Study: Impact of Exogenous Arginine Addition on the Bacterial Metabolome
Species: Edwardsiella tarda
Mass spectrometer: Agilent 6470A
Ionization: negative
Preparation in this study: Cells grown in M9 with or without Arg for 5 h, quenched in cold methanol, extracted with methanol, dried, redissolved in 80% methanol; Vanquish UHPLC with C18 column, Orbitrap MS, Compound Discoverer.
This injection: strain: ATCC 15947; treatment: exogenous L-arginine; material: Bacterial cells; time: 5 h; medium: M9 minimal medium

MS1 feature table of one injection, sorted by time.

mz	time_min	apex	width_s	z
299.113	5.74	1.9e6	4	-
441.308	5.74	1.7e6	4	-
427.130	5.74	8.6e5	3	-
225.074	5.74	8.5e5	4	-
601.299	5.74	8.3e5	2	-
158.986	5.74	7.8e5	39	-
1087.055	5.74	6.4e5	2	-
514.288	5.74	6.0e5	2	-
183.007	5.74	5.8e5	36	-
389.026	5.74	5.6e5	6	-
154.991	5.75	3.1e6	25	-
207.004	5.75	2.3e6	17	-
152.996	5.75	2.2e6	45	-
302.991	5.75	1.8e6	23	-
205.028	5.75	1.3e6	33	-
1019.868	5.75	1.3e6	5	2
198.982	5.75	1.2e6	17	-
866.359	5.75	1.2e6	3	-
132.989	5.75	1.2e6	42	-
496.937	5.75	8.5e5	8	-
166.013	5.75	8.4e5	4	-
155.011	5.75	6.9e5	13	-
146.024	5.75	6.9e5	3	-
161.002	5.75	6.3e5	34	-
175.017	5.75	5.3e5	4	-
471.282	5.76	2.5e6	8	1
202.109	5.76	2.3e6	4	-
228.993	5.76	1.9e6	11	-
301.030	5.76	1.8e6	4	-
696.395	5.76	1.1e6	3	-
309.978	5.76	1.1e6	3	-
261.134	5.76	8.0e5	3	-
245.150	5.76	7.7e5	2	-
267.046	5.76	7.4e5	4	-
217.107	5.76	7.3e5	2	-
498.329	5.76	6.4e5	3	-
493.264	5.76	6.3e5	4	-
116.951	5.76	5.9e5	15	-
485.297	5.76	5.9e5	4	-
567.351	5.77	3.0e6	4	1
232.097	5.77	1.9e6	5	-
357.084	5.77	1.3e6	4	-
327.988	5.77	9.9e5	3	-
246.983	5.77	9.3e5	18	-
255.124	5.77	5.7e5	2	-
341.023	5.78	1.4e6	6	-
159.102	5.78	1.3e6	5	-
165.018	5.78	1.1e6	4	-
115.075	5.78	1.1e6	3	-
620.240	5.78	1.0e6	2	-
359.124	5.78	8.5e5	2	-
491.251	5.78	7.1e5	2	-
538.361	5.78	6.8e5	2	-
223.061	5.78	6.3e5	2	-
149.001	5.78	5.0e5	6	-
393.038	5.78	4.9e5	10	-
200.128	5.79	2.4e6	4	-
684.337	5.79	1.6e6	4	-
201.076	5.79	1.4e6	5	-
189.076	5.79	1.3e6	5	-
436.971	5.79	1.2e6	16	-
351.071	5.79	1.1e6	4	-
164.034	5.79	9.7e5	4	-
187.050	5.79	7.6e5	3	-
303.026	5.80	1.6e6	33	-
284.981	5.80	1.3e6	17	-
219.951	5.80	1.2e6	55	-
181.050	5.80	8.2e5	2	-
124.015	5.80	6.7e5	2	-
301.010	5.81	3.6e6	42	-
453.308	5.81	2.8e6	5	1
227.092	5.81	1.4e6	4	-
128.996	5.81	1.3e6	56	-
135.005	5.81	1.1e6	22	-
137.001	5.81	1.0e6	23	-
239.903	5.81	9.3e5	44	-
151.075	5.81	7.9e5	2	-
261.851	5.81	5.6e5	10	-
169.086	5.81	4.9e5	3	-
202.993	5.82	2.7e6	38	-
173.925	5.82	1.7e6	15	-
191.013	5.82	1.6e6	39	-
225.007	5.82	1.6e6	5	-
118.926	5.82	1.5e6	146	-
193.951	5.82	1.2e6	68	-
345.037	5.82	1.1e6	28	-
146.937	5.82	9.1e5	32	-
147.005	5.82	9.1e5	30	-
195.066	5.82	8.7e5	4	-
1038.247	5.82	7.4e5	5	-
365.887	5.82	6.6e5	7	-
233.930	5.82	6.3e5	42	-
194.923	5.82	5.8e5	14	-
125.001	5.82	5.7e5	4	-
261.036	5.83	2.5e6	5	-
239.053	5.83	2.5e6	4	-
329.022	5.83	1.6e6	41	-
487.292	5.83	1.3e6	4	-
298.069	5.83	1.0e6	3	-
352.853	5.83	9.9e5	35	-
